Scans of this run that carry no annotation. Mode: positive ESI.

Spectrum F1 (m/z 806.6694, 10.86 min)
93.0612  4.1
109.0984  5.5
141.0533  4.1
175.1382  4.0
177.1060  11.7
227.2336  5.8
283.2603  24.2
284.2632  8.6
289.2460  7.6
307.2608  100.0
308.2638  30.4
309.2807  10.7
310.2805  5.4
323.2534  26.7
345.1364  3.9
351.2886  8.3
465.3798  5.0
509.4069  6.2
589.4284  4.0
802.6077  5.2
802.8946  5.9
803.2129  12.6
803.5491  11.3
803.6144  9.6
803.8860  5.7
803.9391  4.5
804.5811  4.3
804.6814  7.4

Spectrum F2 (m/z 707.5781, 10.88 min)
107.0912  2.1
133.0944  2.5
167.1491  2.4
227.2000  6.7
250.1113  3.2
309.2789  6.8
310.2811  6.9
311.2899  13.0
312.2935  4.4
365.1344  100.0
366.1350  21.2
367.2282  4.6
368.1410  2.7
414.3049  2.8
453.2929  2.1
465.4332  2.3
574.4859  2.3
704.5125  3.3
704.5947  3.4
705.5020  8.3
705.9242  2.4
707.5798  72.5

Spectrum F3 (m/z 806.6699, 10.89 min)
133.0805  11.7
177.1071  5.0
271.2600  16.9
279.2314  5.3
283.2625  17.8
284.2652  4.7
307.2605  100.0
308.2654  21.8
309.2761  12.4
310.2703  4.7
315.2892  8.0
323.2567  28.0
324.2695  5.6
327.1972  6.1
337.2858  3.8
455.3424  5.7
470.2851  4.2
528.4031  4.1
567.4671  3.9
802.6077  7.9
803.2264  12.2
803.5464  8.4
803.6384  7.6
804.2366  4.2
804.2755  4.2
804.5554  5.3
804.6461  5.3
806.6589  8.6

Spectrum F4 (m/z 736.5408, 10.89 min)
117.0872  28.0
157.1188  22.2
175.1293  40.3
215.1634  6.7
231.1584  9.9
233.1728  24.0
235.1677  6.6
283.2609  11.1
291.2139  10.8
309.2255  8.2
349.2620  6.2
371.2380  5.6
407.3069  5.9
414.3102  5.8
415.3059  8.2
416.3018  6.3
425.3124  8.0
483.3526  5.4
505.3388  6.2
558.4199  9.4
616.4639  6.5
621.4119  9.6
657.4747  6.8
679.4618  11.7
732.5517  5.6
734.5534  8.3
734.6061  8.0
736.5503  100.0

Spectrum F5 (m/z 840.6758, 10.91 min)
99.1125  5.0
115.0754  4.1
157.1196  5.0
177.1103  4.7
227.1979  100.0
228.2012  11.2
233.1761  3.1
247.8238  3.5
271.2233  2.9
283.2592  4.4
315.2859  3.6
366.1402  3.3
387.2422  2.7
420.2910  2.8
438.7878  3.2
447.2881  5.9
449.2473  3.1
467.3124  4.6
483.3570  3.1
579.3912  2.7
664.6154  3.0
796.5701  3.3
837.6248  6.8
838.5010  7.2
838.5672  4.8
838.6134  3.4
839.0361  5.5
840.6743  27.7

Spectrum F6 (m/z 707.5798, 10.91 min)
99.0417  2.6
139.1070  2.4
163.1412  2.5
165.0862  2.6
177.1060  3.8
227.2013  14.3
263.1466  2.6
293.1563  3.2
309.2768  4.9
310.2775  6.4
311.2828  4.9
312.3059  3.0
333.2987  2.7
345.2177  2.8
351.2208  5.0
365.1350  97.5
365.2563  2.5
366.1411  17.8
367.2248  2.6
368.2201  2.3
373.2412  2.8
419.2367  2.3
453.2990  2.6
475.3712  2.4
499.3734  3.1
704.5012  5.7
705.5106  21.8
707.5780  100.0

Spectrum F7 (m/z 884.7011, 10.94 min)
95.0841  3.0
127.1458  4.0
177.1078  6.5
183.1346  3.0
183.2050  3.1
221.1368  4.0
227.1975  100.0
227.2545  3.1
228.2008  13.8
241.2041  3.9
283.2604  5.5
309.2260  3.2
315.2619  4.0
315.2923  4.4
365.1333  4.2
429.2736  3.0
507.3103  3.1
539.3987  4.2
553.4187  3.2
706.6223  3.5
746.5378  3.2
785.5762  3.0
881.5634  4.8
882.0721  8.1
882.6024  3.4
882.6956  10.3
883.0758  3.4
884.6999  30.7

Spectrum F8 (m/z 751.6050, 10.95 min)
85.0947  3.3
87.0372  3.8
97.0990  3.4
109.0939  3.8
133.0814  6.7
151.1083  4.0
165.0892  5.8
227.1981  100.0
228.2085  8.0
249.1221  3.8
259.1653  4.4
283.2585  7.9
309.2739  8.2
310.2772  8.6
311.2869  11.9
312.2830  3.4
337.1044  3.7
411.3261  4.2
423.2859  3.7
553.3836  5.2
679.5497  3.7
680.5498  3.9
681.5099  9.4
681.5530  5.7
683.5338  5.0
749.5284  4.9
749.6153  4.4
751.6105  83.7

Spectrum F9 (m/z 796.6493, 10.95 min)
115.0698  6.2
157.1171  2.9
175.1327  5.2
177.1069  2.6
183.2045  2.9
227.1977  100.0
227.2371  3.3
228.2025  15.1
229.2013  4.9
233.1742  4.8
271.2209  4.3
337.0990  6.6
359.2768  2.9
365.1351  3.3
389.2491  2.7
447.2946  3.7
448.2992  2.5
467.3079  3.4
483.3776  6.8
563.3708  4.7
621.4272  4.1
679.4644  3.3
744.8510  4.1
793.6005  2.8
793.6909  2.4
794.4896  6.5
794.5798  3.6
796.6401  30.8

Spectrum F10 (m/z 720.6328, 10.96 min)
271.2547  2.0
283.2602  100.0
284.2646  27.0
285.2635  3.1
307.2611  32.0
308.2667  12.9
309.2761  4.9
323.2554  2.1
422.3570  2.7
717.5446  3.0
718.5962  2.3
720.6355  6.0

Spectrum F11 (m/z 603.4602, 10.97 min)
283.2671  2.3
317.1717  12.8
318.1846  2.3
319.1851  100.0
320.1883  21.2
321.1966  2.3
321.2418  5.0
322.2376  2.0
323.1994  2.1
365.1317  3.9
601.4729  8.8
601.5209  4.3
603.4586  37.0

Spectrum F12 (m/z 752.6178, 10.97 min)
95.0798  3.3
105.0648  2.5
113.0541  2.9
117.0858  2.7
139.1455  2.5
175.1434  3.2
177.1232  2.6
184.1743  2.6
195.1340  2.8
207.1380  5.4
227.1963  100.0
228.2012  15.9
231.1311  2.7
273.1408  3.2
283.2572  5.0
311.2928  6.6
351.2314  3.7
391.3403  4.3
409.2588  3.1
412.3553  2.8
413.4078  2.8
438.7840  3.5
445.2927  2.8
553.4019  3.0
575.3973  2.9
749.5816  5.0
750.5412  2.9
750.6732  3.0

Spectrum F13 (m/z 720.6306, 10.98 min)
177.1093  2.1
239.1451  5.7
245.2200  2.5
283.2590  100.0
284.2630  21.4
285.2674  2.4
307.2616  35.2
308.2654  8.5
309.2746  4.3
717.5184  2.6
720.6237  3.4

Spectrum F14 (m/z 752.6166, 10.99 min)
111.0748  2.2
147.1091  2.3
149.0901  2.3
167.1087  2.2
227.1976  100.0
228.2004  13.3
271.2194  4.8
271.2587  2.3
296.2603  2.1
311.2834  2.7
313.2699  3.0
315.2504  2.8
337.0931  2.3
411.3807  2.1
435.2392  2.1
447.3269  2.1
687.4898  2.4
693.5177  3.2
749.5336  3.5
749.5800  6.0
750.5576  5.8
752.6058  33.0

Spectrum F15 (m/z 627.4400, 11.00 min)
115.0710  28.7
117.0871  27.7
151.1063  27.7
175.1302  100.0
186.1187  43.8
215.1618  39.2
233.1725  67.5
244.1629  35.0
267.1784  23.9
282.1973  25.5
307.2589  40.9
323.2544  26.2
331.2052  41.9
351.2220  31.9
389.2469  42.5
409.2629  25.9
409.7607  25.6
438.2801  33.3
447.2901  81.2
467.3154  28.7
487.3191  30.6
503.3271  31.9
505.3328  88.8
563.3779  62.4
564.3815  31.7
621.4161  90.3
622.4199  33.0
625.4916  47.2

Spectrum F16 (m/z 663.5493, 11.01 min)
151.0953  3.0
163.0646  2.6
183.1089  4.3
193.1569  2.9
196.1333  3.0
223.1375  4.8
227.1998  4.4
283.2539  5.3
309.2856  5.9
310.2957  2.7
311.2920  5.2
312.2919  4.2
321.1576  2.6
325.1603  2.7
325.1957  4.3
337.1026  3.1
343.2242  3.3
343.2499  3.1
365.1356  3.3
366.1386  4.3
393.3062  2.7
403.2418  3.3
454.3398  2.8
477.3824  3.1
525.3809  3.5
660.5576  2.7
661.4918  12.0
663.5502  100.0

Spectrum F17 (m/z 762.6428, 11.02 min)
133.0866  6.1
135.1108  6.7
167.1405  4.3
184.0669  5.7
221.1365  6.9
233.1741  5.2
245.1567  4.2
271.2611  9.1
283.1693  7.2
283.2074  4.3
283.2604  78.4
284.2620  16.4
307.2580  100.0
308.2596  26.8
309.2751  23.5
323.2535  36.8
324.2560  7.7
327.1974  7.6
445.2272  10.2
465.3752  6.1
505.3334  4.3
639.4896  4.3
737.4943  4.9
744.8383  5.2
745.1675  5.5
759.5854  13.1
760.5804  9.7
760.6160  7.9

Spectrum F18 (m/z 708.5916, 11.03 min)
111.1115  2.5
147.1140  3.2
152.1136  2.2
207.0998  2.2
227.1969  72.3
228.2002  11.7
235.1697  2.5
261.1554  2.0
271.2227  2.8
309.2868  2.5
310.2782  2.3
311.2920  3.3
312.2980  3.6
363.1723  3.6
365.1332  100.0
366.1349  20.0
367.1437  4.1
401.2303  2.3
509.3737  2.4
705.5023  7.8
706.4418  2.7
706.5129  5.9
707.0004  2.6
708.5812  37.6

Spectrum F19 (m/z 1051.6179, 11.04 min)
117.0866  2.3
149.0899  2.5
157.8431  2.4
175.1026  2.4
199.1331  2.4
248.1470  3.1
255.2322  5.1
309.1076  2.8
319.2212  2.5
330.1888  2.4
453.0329  5.2
455.0441  3.6
474.0563  2.3
527.0938  2.3
528.0827  2.7
549.3364  2.3
642.4446  3.2
656.4566  2.3
679.4495  3.8
753.5123  2.9
762.4053  4.1
878.0390  2.4
881.5995  2.6
906.7001  2.4
956.5756  3.6
1049.6013  13.2
1049.7601  2.4
1051.6117  100.0

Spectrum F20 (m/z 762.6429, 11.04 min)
133.0829  11.3
157.1197  4.8
161.1314  4.3
184.0714  6.9
195.1189  4.2
221.1380  5.6
263.2324  8.9
283.2644  64.6
284.2631  7.6
307.2612  100.0
308.2625  16.6
309.2756  22.9
310.2756  6.3
323.2566  40.9
324.2577  7.0
421.3441  4.4
445.2283  8.0
446.2372  5.4
465.3809  4.7
495.3430  4.6
612.4099  5.5
626.4849  4.6
627.4854  4.3
758.5703  6.6
758.6262  6.5
759.5109  4.3
759.5980  13.6
760.5960  9.3

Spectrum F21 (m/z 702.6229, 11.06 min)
111.0796  2.3
128.0590  2.7
165.1243  4.7
175.1082  3.4
187.1431  3.3
239.1448  5.4
259.2057  2.3
284.2885  2.4
309.2751  100.0
310.2827  25.8
311.2861  8.6
312.2672  2.8
312.2977  4.0
365.1351  12.1
377.3628  2.5
397.2874  2.4
411.3451  3.3
417.2480  5.2
418.2316  4.3
419.2388  6.6
589.0541  2.4
635.4588  2.7
646.4508  3.8
663.7811  2.3
699.5232  5.6
699.5837  3.1
700.5209  5.3
702.6141  5.0

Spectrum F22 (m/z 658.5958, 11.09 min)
111.0998  2.5
135.0815  2.6
151.1040  3.5
183.2085  2.4
196.1224  2.6
247.2393  2.5
249.1159  2.9
251.1292  2.5
279.1562  2.5
283.2649  3.4
284.2624  3.0
309.2762  100.0
310.2788  32.0
311.2902  5.2
319.1968  4.4
345.2138  2.4
361.1980  2.5
373.2014  3.1
375.2043  2.5
375.2476  2.5
376.2167  2.4
377.2285  3.3
401.2263  5.8
402.2818  2.9
403.2453  17.7
655.4921  10.7
656.4856  11.4
656.6293  2.9

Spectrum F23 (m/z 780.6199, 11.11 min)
115.0730  6.8
133.0836  3.5
177.1105  6.4
199.1633  4.7
226.9468  3.6
227.1995  97.1
228.2020  19.7
234.1691  3.1
255.2290  100.0
256.2308  22.9
281.2460  5.5
283.2620  22.0
284.2664  4.2
285.2656  4.7
297.2722  4.5
305.2807  3.3
337.1068  5.8
387.3177  6.1
405.2948  3.4
407.1945  3.3
465.3964  5.2
497.3590  3.1
513.4031  4.3
777.5689  4.8
778.5660  6.4
778.6207  6.1
778.6782  6.3
780.6161  14.2

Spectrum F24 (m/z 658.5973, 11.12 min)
87.0428  2.9
141.1553  3.0
145.0950  3.6
175.1055  4.4
205.1535  2.8
283.1703  3.0
303.1929  2.9
309.2785  100.0
310.2825  10.9
311.2895  6.5
312.2915  3.0
317.2034  5.0
319.1862  10.2
339.2974  3.3
343.1832  4.7
363.2988  2.8
373.2308  4.2
377.2555  3.1
380.2818  3.0
401.2202  4.4
403.2481  11.9
404.2455  6.8
430.3038  2.9
587.4891  3.1
623.4706  2.8
655.4926  22.5
656.4993  20.3
658.6034  4.4

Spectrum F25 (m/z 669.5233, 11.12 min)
158.9634  4.0
165.1180  3.4
179.1033  6.0
205.1202  3.2
224.1700  3.3
227.1880  5.0
229.2095  4.3
234.1200  3.5
243.1106  3.5
268.1729  3.9
309.2811  4.4
323.2552  10.3
325.1952  4.1
325.2207  4.9
341.3172  3.4
365.1326  11.8
366.1345  4.7
383.2205  4.0
385.2328  11.7
387.2496  7.4
389.2274  4.4
413.2618  5.4
533.4126  11.4
603.3682  3.2
666.4626  4.5
666.5668  6.2
667.5061  15.4
669.5254  100.0

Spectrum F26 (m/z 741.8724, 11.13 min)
108.0817  13.0
115.0714  22.4
117.0878  39.1
157.1191  25.2
175.1296  100.0
186.1206  25.7
215.1406  17.2
215.1587  14.8
233.1720  54.5
244.1619  15.6
273.1849  22.8
291.2133  37.3
302.2084  14.9
331.2296  13.9
389.2504  36.2
438.2851  33.7
447.2923  28.5
467.3072  26.6
496.3273  20.5
505.3344  33.5
506.3332  13.4
563.3727  30.4
607.4928  13.5
621.4183  21.7
679.4573  35.9
680.4655  12.4
737.5008  21.9
739.5959  12.8

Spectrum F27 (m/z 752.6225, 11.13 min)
227.1974  100.0
228.2003  14.0
283.2625  3.4
359.2733  2.3
749.5477  2.1
749.5831  3.0
750.5860  2.3
752.6173  18.1

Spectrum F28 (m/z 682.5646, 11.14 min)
125.0520  2.1
147.1142  3.2
151.1066  2.1
161.1249  3.7
183.0985  2.4
283.2672  4.0
284.2662  4.0
285.2653  2.5
337.1033  41.0
338.1082  19.1
343.2227  3.0
365.0951  3.7
365.1341  88.1
366.1369  39.7
367.1434  3.0
397.2661  3.1
399.2628  2.8
401.2272  4.7
402.2375  3.4
403.2406  4.0
527.4077  8.3
528.4090  3.2
569.4200  2.8
664.6238  3.0
678.5352  2.1
679.5466  66.1
680.5518  54.2
682.5674  100.0

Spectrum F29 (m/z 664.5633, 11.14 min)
95.0803  2.2
100.1056  2.1
107.0803  2.4
133.0808  3.7
157.0986  3.2
163.1409  2.4
165.0910  2.7
175.1103  2.0
191.1771  2.0
225.1065  2.2
227.1979  100.0
228.2007  10.4
229.2039  3.9
283.2577  2.3
325.1974  10.4
365.1338  10.7
395.3335  2.1
607.4895  2.4
661.5041  3.4
661.9966  2.1
662.5425  3.1
664.5564  43.4

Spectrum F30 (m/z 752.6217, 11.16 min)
133.0823  3.0
227.1977  100.0
228.2034  9.5
271.2208  2.6
315.2514  2.7
748.5673  4.1
749.5617  4.6
750.5684  2.9
752.6131  16.4

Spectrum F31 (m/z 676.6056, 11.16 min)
283.2602  100.0
284.2639  19.2
307.2598  15.3
308.2669  2.7
309.2755  3.1
337.1024  20.7
338.1055  2.6
365.1327  41.7
366.1369  7.5
397.2701  2.1
607.4915  3.1

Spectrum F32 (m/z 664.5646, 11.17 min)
110.1037  2.4
111.0773  2.5
119.0857  2.5
139.0730  2.5
191.1049  2.1
191.1653  2.3
205.1210  2.1
227.1972  100.0
228.2060  12.6
233.1469  2.7
235.1358  2.1
267.1149  2.1
283.1796  3.7
283.2576  4.4
311.2887  3.1
313.2761  2.6
325.1918  2.1
355.2984  2.5
365.1371  5.1
377.2430  3.2
385.2546  2.0
465.3312  2.1
532.4694  3.4
593.4655  2.6
620.4761  2.2
661.4903  2.2
662.5178  5.7
664.5571  50.6

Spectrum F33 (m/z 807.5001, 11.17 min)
337.1021  34.2
338.1081  7.2
381.2584  4.6
493.3846  100.0
494.3886  29.0
495.3906  6.3

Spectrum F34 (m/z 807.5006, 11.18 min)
309.2728  2.5
337.1028  35.7
338.1073  6.6
381.2567  3.7
493.3844  100.0
494.3893  32.2
495.3911  4.1

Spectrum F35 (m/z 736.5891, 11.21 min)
99.0764  12.0
115.0668  12.3
117.0888  39.1
157.1230  14.2
175.1292  34.4
176.1386  12.2
199.1656  16.6
227.1974  100.0
228.1954  23.2
233.1684  25.9
255.2304  72.7
256.2300  21.6
261.7057  10.2
283.2610  78.1
284.2007  9.9
284.2629  11.7
289.1753  11.1
291.2184  10.4
297.2772  16.8
349.2600  13.8
409.2611  14.1
447.2895  15.9
505.3366  13.2
563.3740  15.8
621.4390  10.4
679.4667  12.9
733.5610  17.6
734.5603  12.1

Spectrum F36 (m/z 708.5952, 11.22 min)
227.1971  100.0
228.2004  10.3
365.1323  21.8
366.1372  3.9
708.5870  13.0

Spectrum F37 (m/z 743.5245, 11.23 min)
115.0712  49.2
117.0869  100.0
157.1196  48.6
175.1299  86.6
186.1202  41.4
215.1418  34.8
233.1733  95.4
234.1734  35.1
244.1653  35.7
273.1843  42.7
291.2150  31.2
309.2757  98.7
380.2409  29.5
389.2513  48.0
438.2836  32.3
447.2885  56.0
467.3048  43.8
495.3200  30.5
505.3345  56.9
563.3768  48.5
564.3740  29.9
621.4230  71.9
622.4215  34.5
679.4624  82.5
737.5005  69.1
738.5048  36.9
741.5461  95.6
743.5279  57.1

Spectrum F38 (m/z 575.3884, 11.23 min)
90.9726  11.9
97.0963  7.6
101.0535  8.4
167.0856  8.4
181.1552  8.0
200.1131  7.5
227.1938  19.1
246.1688  9.0
261.1102  18.5
261.1422  57.2
268.1523  9.0
270.1845  9.2
275.1598  24.4
276.1575  12.6
281.2460  11.1
282.2791  7.6
283.2725  8.9
285.2368  9.0
289.1802  11.4
317.2032  13.4
321.2349  18.7
337.1064  20.9
365.1343  27.9
507.4001  100.0
508.4085  35.9
509.4156  8.1
528.4279  8.3
573.4424  33.3

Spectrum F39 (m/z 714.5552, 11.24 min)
133.0827  5.8
138.0295  3.7
158.9646  5.4
163.1172  3.6
169.1523  5.2
178.1143  3.5
205.1569  3.4
227.1974  9.2
228.2016  4.2
229.2065  7.5
233.0757  7.9
283.2604  8.4
285.1840  4.2
307.2585  14.6
309.2749  10.0
323.2231  3.9
323.2592  20.1
339.2956  8.7
367.2161  4.0
369.3072  3.3
403.2402  9.9
540.4658  3.5
562.3860  3.7
711.5203  11.3
711.5800  5.3
712.5445  11.8
712.6218  4.2
714.5568  100.0

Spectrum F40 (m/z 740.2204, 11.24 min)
87.0390  31.7
99.0767  30.9
108.0792  17.6
115.0734  23.3
117.0854  67.6
157.1169  58.4
175.1289  75.1
186.1206  19.9
215.1441  20.9
233.1727  100.0
244.1604  18.3
273.1854  25.9
291.2140  40.9
331.2097  25.8
389.2521  49.4
409.2666  39.2
447.2964  35.2
467.3011  22.5
496.3260  22.3
505.3358  38.6
563.3735  23.4
564.3666  18.2
621.4183  34.2
622.4152  17.6
736.5682  17.5
737.5098  28.5
737.5928  30.6
738.5579  24.7

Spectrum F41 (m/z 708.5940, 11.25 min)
227.1972  100.0
228.2006  11.3
365.1325  23.1
366.1373  5.8
708.5838  17.5

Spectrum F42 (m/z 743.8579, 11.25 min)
99.0754  17.2
115.0723  17.9
117.0865  38.4
137.1013  16.0
157.0969  14.4
157.1174  18.1
175.1259  63.4
186.1202  28.2
215.1577  19.4
233.1714  50.0
267.1762  14.7
309.2761  100.0
389.2497  19.7
409.2678  15.8
438.7939  18.0
447.2938  37.6
467.3078  24.6
503.3107  17.1
505.3377  20.5
525.3504  14.9
554.3697  19.3
563.3738  25.4
564.3768  22.1
621.4143  35.6
679.4587  25.6
737.4940  34.8
738.5038  14.4
741.5443  61.7

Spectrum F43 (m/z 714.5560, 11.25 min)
90.9685  2.7
107.0835  4.1
127.0691  2.7
144.1055  3.2
228.2042  7.9
233.0724  4.1
237.1571  2.7
247.2446  2.7
278.2182  4.8
282.1706  2.9
307.2582  3.7
309.2787  5.7
317.2092  3.1
323.2524  13.3
324.2597  3.3
325.2693  3.1
395.3017  2.7
403.2409  6.5
432.2743  3.0
493.2345  3.3
531.3646  2.7
644.4697  4.3
700.5835  3.6
710.5916  4.0
711.5245  10.6
711.5508  9.6
712.5388  6.1
714.5571  100.0

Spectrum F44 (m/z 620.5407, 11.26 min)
95.0825  4.5
103.0705  2.8
117.0883  2.5
147.1099  2.6
156.0785  3.1
158.1240  2.4
168.1082  3.1
183.1026  2.4
227.1970  100.0
227.2442  3.8
228.2016  21.1
239.1424  2.9
249.1422  2.4
255.2279  5.0
283.2608  9.2
287.2324  2.7
293.1733  2.4
307.1838  11.1
311.2925  4.1
313.2682  2.4
319.1871  3.9
363.2409  2.4
379.2617  2.4
467.2882  2.4
575.4005  2.6
617.4691  6.7
617.5467  7.1
618.4777  5.5

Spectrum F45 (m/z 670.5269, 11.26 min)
100.1075  4.4
121.0977  3.8
125.1220  4.1
149.0909  4.1
163.1098  4.0
193.1200  5.9
279.2295  6.3
295.2536  5.0
307.2585  9.1
309.2751  4.6
311.2880  4.3
323.2615  18.9
324.2711  5.9
365.1326  5.6
366.1361  6.4
383.2141  5.5
386.2314  4.4
387.2066  8.1
387.2461  25.8
413.2598  4.0
415.2710  5.0
533.4151  9.4
535.4254  3.7
667.4994  9.7
667.5656  6.6
668.4771  5.3
668.5429  4.6
670.5326  100.0

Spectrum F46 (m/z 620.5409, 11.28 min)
101.0576  2.2
101.0949  2.1
105.0650  2.4
107.0812  2.7
119.0814  2.1
137.1267  2.0
163.1038  2.2
164.1192  2.1
171.1135  3.0
211.0928  2.4
227.1980  100.0
228.2004  14.2
235.2388  2.6
256.2135  2.1
283.2524  3.4
284.2790  2.1
307.1832  7.3
309.1910  2.4
319.1809  6.8
327.2285  3.8
345.2444  2.5
421.3549  2.2
617.4686  5.2
617.5237  2.4
618.4186  3.7
618.4732  2.1

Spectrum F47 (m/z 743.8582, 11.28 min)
115.0712  25.1
117.0869  61.0
157.1181  42.6
175.1311  61.3
206.1355  13.7
215.1440  44.7
233.1735  51.4
251.1829  19.0
291.2100  18.8
309.2777  100.0
389.2490  46.3
409.2631  16.0
438.2916  21.4
447.2916  42.2
467.3080  19.6
467.8120  14.1
505.3393  35.1
506.3307  16.2
525.8453  17.6
563.3767  29.8
564.3848  23.2
621.4134  32.3
622.4115  14.5
679.4628  46.8
737.5048  33.0
738.5023  21.9
740.5641  14.6
741.5541  37.5

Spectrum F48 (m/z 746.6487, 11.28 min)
177.1049  6.0
255.1529  5.0
309.2761  100.0
310.2770  20.9
342.2093  6.2
380.2404  11.3
380.7535  6.8
389.2520  8.4
409.2872  5.2
409.7596  5.2
438.2746  8.2
447.2900  5.8
467.3113  11.1
467.8098  8.8
496.3317  5.3
496.8249  7.4
505.3277  8.3
507.3928  4.9
525.3476  11.3
526.3527  4.9
554.8753  5.9
563.3798  6.8
621.4170  7.0
679.4739  8.7
737.4977  5.1
743.5655  6.8
744.5419  7.4
744.8417  44.2

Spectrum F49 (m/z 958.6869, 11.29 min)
87.0394  26.7
99.0765  34.9
115.0711  31.4
117.0880  54.8
157.1182  48.6
175.1286  60.9
233.1735  52.4
244.1628  21.8
270.7022  37.1
273.1834  58.1
360.2536  19.6
367.2661  21.9
418.7942  18.6
448.2928  18.6
505.3410  26.8
563.3724  23.7
619.3875  17.3
621.4157  27.1
679.4642  40.9
719.4765  19.2
795.5450  17.2
849.6127  19.5
954.7778  19.4
955.7068  100.0
956.2053  64.6
956.7056  61.9
957.1752  31.0
958.6873  96.6

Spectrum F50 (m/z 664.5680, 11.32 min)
227.1974  100.0
228.2005  17.0
365.1325  2.9

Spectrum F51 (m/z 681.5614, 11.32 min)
153.0894  2.1
283.2647  4.7
284.2654  5.7
285.2666  2.3
337.1021  42.4
338.1073  12.6
339.1033  3.4
343.2258  2.5
361.2371  4.9
365.1332  100.0
366.1391  25.6
367.1372  3.1
401.2301  2.9
678.5316  2.0
679.5445  18.3
681.5604  73.2

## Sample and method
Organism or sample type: Homo sapiens
MS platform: maXis
Study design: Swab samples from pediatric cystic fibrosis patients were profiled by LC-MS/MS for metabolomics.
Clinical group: pediatric cystic fibrosis
Method: maXis LC-MS/MS
Project: Pediatric CF samples
